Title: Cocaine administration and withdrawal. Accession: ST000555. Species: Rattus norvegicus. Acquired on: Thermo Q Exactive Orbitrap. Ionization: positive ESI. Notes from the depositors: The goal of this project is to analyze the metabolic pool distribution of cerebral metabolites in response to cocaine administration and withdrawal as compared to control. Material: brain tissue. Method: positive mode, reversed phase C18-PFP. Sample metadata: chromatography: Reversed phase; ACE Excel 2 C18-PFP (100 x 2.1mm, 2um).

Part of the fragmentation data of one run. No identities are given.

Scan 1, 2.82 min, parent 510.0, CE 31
>60%: [454.5, 458.7]
25-60%: [177.2]
5-25%: [205.0, 333.2, 449.4, 450.3, 501.0]
<5%: [178.2, 206.1, 332.5, 334.2, 350.2, 452.2, 492.8, 495.7, 496.8]

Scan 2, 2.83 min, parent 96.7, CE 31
>60%: [55.2, 69.1, 79.2]
5-25%: [57.4]
<5%: [97.1]

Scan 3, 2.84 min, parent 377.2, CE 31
>60%: [243.1]
5-25%: [244.1, 359.1]
<5%: [360.2]

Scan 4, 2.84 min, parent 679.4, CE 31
>60%: [605.7]
5-25%: [333.2, 549.9, 550.6, 562.9, 568.7, 599.5, 611.3, 633.7, 667.4, 668.2]
<5%: [205.1, 437.5, 606.8, 607.7, 661.8, 666.1]

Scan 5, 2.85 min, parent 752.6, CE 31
>60%: [733.5]
25-60%: [625.9, 694.2, 699.3, 721.7, 734.4, 740.5]
5-25%: [640.0, 641.3, 662.2, 666.5, 669.9, 675.4, 679.4, 720.1, 730.4, 739.4, 742.1]

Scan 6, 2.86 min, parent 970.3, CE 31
>60%: [943.9]
25-60%: [926.3, 930.0, 940.5, 947.4]
5-25%: [897.0, 902.5, 913.2, 916.9, 920.8, 925.5, 929.1, 936.6, 937.7, 954.0, 956.9, 957.8, 959.6]

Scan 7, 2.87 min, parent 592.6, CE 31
>60%: [559.3]
25-60%: [583.4]
5-25%: [217.1, 245.1, 416.1, 483.9, 526.7, 531.4, 563.2, 579.2]
<5%: [359.3, 522.3, 527.6, 535.9, 546.2, 553.9, 574.8, 578.4]

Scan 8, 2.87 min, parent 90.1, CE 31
>60%: [62.0, 72.0]
25-60%: [61.2]
5-25%: [73.1]
<5%: [90.2]

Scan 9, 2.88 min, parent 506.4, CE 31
>60%: [450.9, 455.3]
25-60%: [177.1, 205.0]
5-25%: [333.2, 449.3, 497.6]
<5%: [178.1, 206.1, 350.1, 446.2, 456.3, 488.5, 489.1, 492.6, 495.4]

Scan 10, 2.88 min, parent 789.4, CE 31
>60%: [708.1, 777.3, 778.0]
25-60%: [536.1, 674.4, 691.2, 725.2, 743.6, 745.5, 750.9]
5-25%: [528.1, 563.2, 592.7, 702.0, 744.8, 751.7, 754.6, 760.7]

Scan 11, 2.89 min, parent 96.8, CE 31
>60%: [69.2]
25-60%: [55.1, 79.1]
5-25%: [67.0, 68.1]
<5%: [82.1]

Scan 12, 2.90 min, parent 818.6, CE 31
>60%: [644.9, 768.4, 793.5]
25-60%: [755.5, 764.2]
5-25%: [377.3, 460.2, 478.3, 559.2, 560.3, 577.4, 630.4, 648.4, 681.6, 736.5, 756.2, 763.2, 794.3]

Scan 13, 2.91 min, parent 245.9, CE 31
>60%: [200.0]
5-25%: [199.3, 228.9]
<5%: [201.0]

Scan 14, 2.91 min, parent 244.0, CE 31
>60%: [198.0]
5-25%: [226.9]
<5%: [199.1]

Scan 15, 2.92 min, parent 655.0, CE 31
>60%: [644.7]
25-60%: [645.3]
5-25%: [478.2, 483.8, 511.4, 532.3, 559.3, 567.0, 577.3, 606.1, 614.6, 623.3, 627.6, 630.3, 631.3]
<5%: [201.1, 377.3, 595.3]

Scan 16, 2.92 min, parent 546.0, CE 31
>60%: [483.9, 515.9]
25-60%: [476.7, 511.6, 521.9, 532.6, 536.1]
5-25%: [201.1, 478.1, 479.2, 495.0, 498.9, 502.4, 503.9, 509.7, 518.2, 525.5, 529.2]

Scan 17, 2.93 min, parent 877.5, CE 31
>60%: [693.6, 726.3, 831.1, 832.7]
25-60%: [518.1, 649.6, 665.7, 684.0, 693.0, 717.0, 727.0, 791.7, 792.4, 824.6, 841.0]
5-25%: [833.5, 852.7, 863.7]

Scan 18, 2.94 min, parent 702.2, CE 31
>60%: [665.2]
25-60%: [666.2]
5-25%: [513.2, 518.1, 592.6, 641.9, 644.3, 649.5, 657.1, 667.2, 678.8, 682.3, 684.0, 687.5, 693.2]
<5%: [600.6, 661.6, 684.9]

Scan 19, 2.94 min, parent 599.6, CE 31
>60%: [568.7]
25-60%: [586.4, 590.5]
5-25%: [217.1, 245.0, 416.1, 533.9, 538.0, 538.6, 546.1, 563.0, 569.6]
<5%: [493.0, 528.2, 561.8, 565.2, 570.8, 585.7]

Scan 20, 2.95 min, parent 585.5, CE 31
>60%: [518.0]
25-60%: [538.0, 545.2]
5-25%: [345.8, 433.3, 444.4, 466.4, 467.0, 515.7, 519.1, 520.5, 528.1, 533.5, 536.8, 540.5, 550.9, 554.2, 568.3]

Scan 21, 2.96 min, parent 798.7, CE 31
>60%: [717.5, 787.2]
25-60%: [674.2, 691.3, 711.7, 752.9, 753.8, 754.6, 760.5, 786.5, 787.9]
5-25%: [518.3, 563.2, 673.2, 675.3, 738.8, 739.6, 781.2]

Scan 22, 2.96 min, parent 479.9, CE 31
>60%: [346.2, 426.8]
5-25%: [245.1, 268.2, 337.7, 416.2, 454.4, 458.8, 469.0]
<5%: [217.2, 259.6, 281.9, 328.7, 332.2, 347.3, 422.3, 427.8, 449.4]

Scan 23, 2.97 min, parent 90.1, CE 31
>60%: [62.1, 72.1]
25-60%: [61.4]
5-25%: [60.2, 73.1]
<5%: [58.2, 59.0]

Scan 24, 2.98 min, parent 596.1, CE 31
>60%: [564.1]
25-60%: [534.8, 582.6, 587.1]
5-25%: [217.1, 245.1, 416.1, 488.5, 530.6, 546.3, 557.7, 563.1, 583.3, 586.5]
<5%: [528.3, 535.6, 545.4, 576.1]

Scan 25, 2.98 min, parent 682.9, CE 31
>60%: [568.7]
25-60%: [235.2, 263.1, 605.6, 612.8, 617.0, 617.6]
5-25%: [334.1, 449.1, 450.3, 562.9, 578.1, 606.6, 611.3, 641.9, 660.1, 661.0, 673.5]

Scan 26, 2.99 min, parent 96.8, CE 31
>60%: [55.1, 69.1, 79.2]
5-25%: [67.1, 68.1, 79.8]
<5%: [97.1]

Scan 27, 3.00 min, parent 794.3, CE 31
>60%: [712.6, 749.6, 782.0, 782.7]
25-60%: [563.1, 599.6, 674.3, 691.2, 706.9, 748.5, 756.0, 767.8, 776.5]
5-25%: [546.1, 673.3, 713.2, 732.2, 750.6]

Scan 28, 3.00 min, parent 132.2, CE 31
>60%: [86.2]

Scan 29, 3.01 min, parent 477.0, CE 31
>60%: [423.3]
25-60%: [337.7, 346.2]
5-25%: [245.1, 259.5, 268.2, 332.2, 346.8, 416.1, 424.5, 426.8, 449.3, 450.8, 455.2, 466.4]
<5%: [282.1, 290.6, 420.2]

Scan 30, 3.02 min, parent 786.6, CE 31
>60%: [705.1, 737.7, 761.1, 761.7, 774.9]
25-60%: [563.2, 674.2, 691.2, 720.6, 728.5, 738.4, 742.3, 747.9, 755.7, 774.3]
5-25%: [531.5, 731.7, 760.2]

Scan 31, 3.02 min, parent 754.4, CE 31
>60%: [704.3]
25-60%: [559.3, 670.0, 708.2]
5-25%: [377.2, 478.2, 542.3, 560.2, 577.1, 596.2, 601.9, 630.3, 631.3, 648.3, 699.7, 738.9, 740.1, 745.1]

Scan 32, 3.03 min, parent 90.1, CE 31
>60%: [62.0, 72.1]
25-60%: [61.2]
5-25%: [73.1, 90.0]
<5%: [60.4]

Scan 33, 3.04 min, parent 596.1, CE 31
>60%: [563.9, 569.0]
25-60%: [564.7, 568.3, 582.7, 586.1, 587.0]
5-25%: [217.1, 245.1, 493.1, 518.4, 530.6, 534.8, 535.6, 546.3, 557.9, 562.8, 587.9]

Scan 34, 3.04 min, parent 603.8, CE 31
>60%: [559.2]
25-60%: [560.0, 588.0, 590.2, 592.6]
5-25%: [201.1, 478.2, 488.5, 531.4, 532.3, 550.5, 563.5, 576.5, 577.3, 578.4, 583.4, 591.1, 595.8]

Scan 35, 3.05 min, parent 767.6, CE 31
>60%: [755.8]
25-60%: [521.0, 644.8, 663.5, 670.2, 674.2, 681.6, 728.1, 736.7, 755.2, 756.7]
5-25%: [561.6, 570.3, 571.0, 656.4, 687.3, 699.1, 752.1]

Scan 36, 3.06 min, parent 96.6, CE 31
>60%: [69.1, 79.1]
5-25%: [55.1, 68.2]
<5%: [56.1, 67.3]

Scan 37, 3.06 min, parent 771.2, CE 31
>60%: [726.6]
25-60%: [693.5]
5-25%: [600.1, 608.4, 649.9, 683.8, 695.0, 716.9, 717.6, 720.1, 721.0, 724.2, 725.9, 746.2]
<5%: [452.6, 649.1, 698.9, 728.2]

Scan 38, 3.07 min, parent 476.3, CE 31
>60%: [459.2]

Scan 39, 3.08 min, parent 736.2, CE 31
>60%: [568.6, 682.6, 717.3]
25-60%: [377.2, 459.1, 476.2, 605.3, 605.9, 679.6]
5-25%: [431.2, 448.1, 547.2, 678.6, 683.3, 711.2, 712.0, 718.3, 723.0]

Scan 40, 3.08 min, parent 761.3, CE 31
>60%: [568.7, 711.3]
25-60%: [559.2, 679.3, 717.3]
5-25%: [377.3, 460.0, 478.2, 560.3, 577.2, 605.6, 611.4, 630.3, 660.4, 707.0, 718.0, 747.9, 748.7]

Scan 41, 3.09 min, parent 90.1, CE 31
>60%: [62.1, 72.1]
25-60%: [61.3]
5-25%: [60.1, 73.0]

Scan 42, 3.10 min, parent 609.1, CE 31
>60%: [568.7]
25-60%: [595.1, 599.7]
5-25%: [201.0, 426.7, 478.1, 493.2, 495.7, 509.9, 532.5, 538.3, 559.3, 560.3, 566.3, 570.5, 577.2, 590.7, 598.8]

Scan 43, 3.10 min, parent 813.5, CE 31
>60%: [726.2, 791.2]
25-60%: [693.2, 717.4, 727.0, 778.5]
5-25%: [537.5, 649.5, 683.9, 694.0, 716.7, 720.4, 762.4, 766.2, 766.8, 779.5, 786.5, 792.0]

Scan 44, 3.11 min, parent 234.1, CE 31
>60%: [217.2]

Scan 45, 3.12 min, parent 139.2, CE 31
>60%: [121.1, 139.2]
25-60%: [111.2]
5-25%: [83.1, 95.0, 107.1, 110.1, 112.1]
<5%: [81.0, 122.2, 125.0]

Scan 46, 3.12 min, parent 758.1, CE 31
>60%: [707.7]
25-60%: [559.2, 563.9, 577.2, 674.6, 712.7]
5-25%: [377.3, 478.2, 560.2, 564.5, 600.9, 630.2, 631.3, 703.3, 706.9, 708.5, 743.8, 744.5]

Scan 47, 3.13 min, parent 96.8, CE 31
>60%: [69.0, 79.1]
25-60%: [55.0]
5-25%: [57.1, 70.2, 82.2]
<5%: [81.0]

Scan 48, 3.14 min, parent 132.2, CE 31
>60%: [86.2]

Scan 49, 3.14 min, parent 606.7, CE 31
>60%: [564.0]
25-60%: [594.8, 595.7]
5-25%: [478.1, 492.3, 532.5, 534.9, 559.1, 560.3, 562.8, 565.3, 567.2, 577.1, 578.3, 583.0, 588.5, 591.6, 596.5]

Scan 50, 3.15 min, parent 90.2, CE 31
>60%: [62.0, 72.1]
25-60%: [61.3]
5-25%: [60.4, 73.2]
<5%: [58.0, 90.1]

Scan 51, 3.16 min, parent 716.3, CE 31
>60%: [570.5, 670.0]
25-60%: [521.0, 605.8, 610.3, 663.5, 702.2]
5-25%: [556.4, 557.0, 559.2, 561.5, 562.3, 596.1, 597.1, 634.7, 651.3, 702.9, 704.2]

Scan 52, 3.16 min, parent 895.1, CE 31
>60%: [838.2]
25-60%: [839.2]
5-25%: [512.3, 521.0, 663.8, 790.0, 807.3, 813.1, 815.6, 829.7, 845.5, 846.5, 860.8, 877.5, 878.4, 879.2, 881.7, 884.6]

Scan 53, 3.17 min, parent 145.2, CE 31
>60%: [85.1]
25-60%: [127.0]
5-25%: [86.2, 103.1]
<5%: [89.1, 99.1]

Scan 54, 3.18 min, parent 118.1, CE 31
>60%: [72.1]

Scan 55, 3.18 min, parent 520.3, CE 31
>60%: [503.2]

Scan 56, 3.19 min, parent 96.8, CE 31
>60%: [69.1]
5-25%: [55.2, 68.4, 79.2]
<5%: [59.2, 67.0, 81.1, 97.0]

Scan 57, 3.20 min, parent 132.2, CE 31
>60%: [86.1]

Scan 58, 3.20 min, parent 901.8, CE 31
>60%: [852.0, 852.8]
5-25%: [521.0, 570.5, 605.6, 717.4, 754.6, 763.5, 799.1, 816.5, 843.2, 855.5, 863.1, 867.5, 873.5, 877.3, 878.6, 887.4]

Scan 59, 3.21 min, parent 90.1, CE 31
>60%: [72.1]
25-60%: [61.4, 62.1]
<5%: [73.1]

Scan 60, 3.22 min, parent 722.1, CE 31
>60%: [570.5, 606.2, 617.2, 679.3, 711.5]
25-60%: [512.0, 520.8, 521.4, 561.6, 568.8, 605.3, 641.9, 660.5, 663.2, 680.0]
5-25%: [597.5, 611.3, 682.8]

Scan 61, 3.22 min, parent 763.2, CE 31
>60%: [724.1]
25-60%: [690.9]
5-25%: [691.6, 714.6]
<5%: [670.0, 681.7, 686.4, 717.8, 723.4, 725.3]

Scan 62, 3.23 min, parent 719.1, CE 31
>60%: [674.6]
25-60%: [520.8, 521.4, 561.6, 570.3, 571.0, 606.1, 613.7, 655.6, 663.5, 675.3, 707.0]
5-25%: [556.5, 563.7, 597.1, 600.7, 638.8, 707.9]

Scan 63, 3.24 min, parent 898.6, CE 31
>60%: [845.0, 845.8]
5-25%: [663.4, 728.1, 750.1, 763.4, 776.3, 794.2, 811.9, 817.7, 836.1, 850.6, 859.6, 864.0, 877.6, 878.4, 879.1, 885.6]

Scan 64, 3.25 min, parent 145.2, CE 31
>60%: [85.1]
25-60%: [127.0]
5-25%: [86.1]
<5%: [89.0, 99.2, 103.1]

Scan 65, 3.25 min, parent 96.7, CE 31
>60%: [69.1, 79.2]
5-25%: [55.1, 65.3, 67.2, 69.7]

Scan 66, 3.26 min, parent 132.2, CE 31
>60%: [86.2]

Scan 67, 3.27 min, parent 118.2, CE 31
>60%: [72.1]

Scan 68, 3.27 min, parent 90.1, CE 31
>60%: [61.8, 72.1]
5-25%: [60.8]
<5%: [62.5, 73.0, 90.2]

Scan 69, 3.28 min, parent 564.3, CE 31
>60%: [547.2]

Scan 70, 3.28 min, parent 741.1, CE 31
>60%: [682.5]
25-60%: [624.1, 632.9, 668.5, 669.2, 673.4, 674.1, 677.3]
5-25%: [435.2, 515.3, 548.3, 618.7, 619.4, 633.6, 659.7, 660.6, 678.3, 687.4]

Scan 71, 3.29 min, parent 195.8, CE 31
>60%: [164.0]
5-25%: [177.0, 178.1]
<5%: [137.2, 138.1, 151.1, 154.1, 167.1]

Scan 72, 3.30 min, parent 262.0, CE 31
>60%: [244.0]
<5%: [226.0]

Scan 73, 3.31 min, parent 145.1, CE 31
>60%: [85.1]
25-60%: [127.0]
5-25%: [86.1]
<5%: [99.0, 103.2]

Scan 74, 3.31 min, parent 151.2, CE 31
>60%: [123.1]
5-25%: [124.1]
